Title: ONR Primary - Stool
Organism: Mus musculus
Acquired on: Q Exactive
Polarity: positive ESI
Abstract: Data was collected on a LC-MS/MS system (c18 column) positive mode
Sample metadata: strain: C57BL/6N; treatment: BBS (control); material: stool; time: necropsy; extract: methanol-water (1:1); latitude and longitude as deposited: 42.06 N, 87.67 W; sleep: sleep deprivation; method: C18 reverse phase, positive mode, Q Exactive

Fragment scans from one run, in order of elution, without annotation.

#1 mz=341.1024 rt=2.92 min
208.029 (100), 182.049 (91), 182.964 (7), 163.178 (7), 84.081 (6), 64.017 (6), 95.009 (6)

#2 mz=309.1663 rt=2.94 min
309.166 (100), 81.070 (4), 226.239 (4), 117.893 (3), 284.686 (3), 84.080 (3), 77.093 (3)

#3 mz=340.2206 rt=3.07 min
340.220 (100), 265.085 (35), 297.113 (15), 323.092 (15), 208.029 (11), 253.189 (11), 237.092 (11), 182.049 (9), 310.211 (6), 154.086 (3)

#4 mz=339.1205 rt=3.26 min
339.119 (100), 276.195 (54), 84.081 (18), 275.212 (7), 321.218 (6), 258.187 (5), 210.149 (5), 160.964 (4)

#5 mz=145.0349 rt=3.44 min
122.019 (100), 84.960 (15), 97.007 (8), 121.966 (6)

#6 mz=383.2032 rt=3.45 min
383.205 (100), 84.081 (3), 311.146 (3), 197.078 (2), 323.341 (2), 365.191 (2), 144.139 (2), 83.041 (2), 241.075 (2), 353.411 (2)

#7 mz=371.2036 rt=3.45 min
371.201 (100), 352.839 (13), 76.955 (11)

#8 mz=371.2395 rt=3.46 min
371.241 (100), 180.067 (4), 95.925 (3), 89.910 (3)

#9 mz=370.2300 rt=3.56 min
370.227 (100), 187.807 (9), 188.020 (9), 203.141 (9), 362.212 (8), 88.104 (8), 171.841 (8)

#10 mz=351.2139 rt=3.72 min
351.214 (100), 159.112 (7), 91.054 (7), 186.113 (6), 163.112 (6)

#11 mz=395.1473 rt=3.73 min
395.148 (100), 377.230 (11), 81.070 (5), 370.133 (5), 250.206 (4), 107.086 (4), 114.078 (4), 136.164 (4), 134.139 (4)

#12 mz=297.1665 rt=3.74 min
297.167 (100), 275.058 (12), 279.157 (10), 84.081 (6), 51.052 (5), 55.055 (5), 66.043 (5)

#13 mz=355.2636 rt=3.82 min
355.266 (100), 107.085 (12), 95.085 (11), 145.101 (9), 91.911 (9), 330.308 (7), 213.163 (7), 107.057 (7), 93.070 (7), 50.014 (5)

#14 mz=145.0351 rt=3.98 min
122.019 (100), 84.960 (12), 97.007 (9), 121.966 (7), 117.033 (6), 89.038 (5)

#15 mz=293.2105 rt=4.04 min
293.208 (100), 151.112 (73), 95.049 (42), 275.201 (33), 163.112 (26), 81.070 (16), 192.175 (14), 107.085 (14), 93.070 (14), 168.102 (13)

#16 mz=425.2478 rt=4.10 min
425.252 (100), 84.081 (8), 145.101 (6), 99.069 (5), 58.953 (5)

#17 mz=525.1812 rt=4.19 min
445.226 (100), 427.215 (76), 525.181 (34), 446.230 (18), 409.203 (18), 428.220 (7), 445.285 (6), 520.738 (5), 410.206 (4)

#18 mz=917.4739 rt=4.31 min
527.199 (100), 429.228 (43), 411.222 (29), 447.240 (13), 373.275 (9), 355.265 (8), 206.035 (7), 273.009 (7), 110.138 (6), 333.365 (6)

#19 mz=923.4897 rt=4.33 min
142.938 (100), 533.213 (16), 243.053 (9), 539.302 (8), 189.205 (7)

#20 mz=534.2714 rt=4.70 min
465.252 (100), 447.238 (44), 429.230 (12), 391.738 (8), 466.259 (7), 81.968 (7), 261.840 (7), 91.010 (6), 196.094 (6), 65.086 (6)

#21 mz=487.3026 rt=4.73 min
487.299 (100), 465.254 (12), 91.912 (11), 147.117 (11), 107.084 (10), 187.148 (9), 159.117 (8), 484.949 (8), 95.085 (7), 79.888 (7)

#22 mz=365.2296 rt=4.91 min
126.052 (100), 307.270 (95), 262.214 (52), 240.232 (45), 365.230 (36), 299.695 (11), 204.173 (10), 248.818 (9), 168.914 (9), 91.916 (8)

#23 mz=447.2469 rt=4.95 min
447.243 (100), 411.220 (29), 429.232 (22), 271.205 (11), 393.208 (11), 253.195 (8), 289.214 (5), 148.059 (3), 412.222 (2), 420.678 (2)

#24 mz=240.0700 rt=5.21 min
105.033 (100), 162.018 (82), 221.152 (5), 161.997 (4)

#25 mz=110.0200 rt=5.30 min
87.004 (100), 77.999 (18), 67.054 (9), 72.937 (7), 96.009 (6), 90.948 (5)

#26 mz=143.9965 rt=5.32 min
122.019 (100), 84.960 (84), 121.966 (82), 120.023 (16), 62.929 (13), 97.008 (12), 102.970 (9), 120.965 (9), 103.955 (9)

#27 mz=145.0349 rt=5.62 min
122.019 (100), 121.966 (81), 84.960 (16), 62.929 (15), 103.955 (8), 97.007 (8), 117.070 (4)

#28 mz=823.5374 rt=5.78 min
449.256 (100), 431.246 (61), 413.235 (48), 467.268 (14), 395.223 (9)

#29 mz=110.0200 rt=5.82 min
87.004 (100), 77.999 (14), 67.055 (9), 96.009 (7), 72.937 (7), 90.948 (4)

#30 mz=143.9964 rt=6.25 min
121.966 (100), 84.960 (75), 122.019 (60), 62.929 (15), 79.018 (10), 102.970 (10), 103.955 (10), 97.007 (9), 120.964 (8), 120.024 (4)
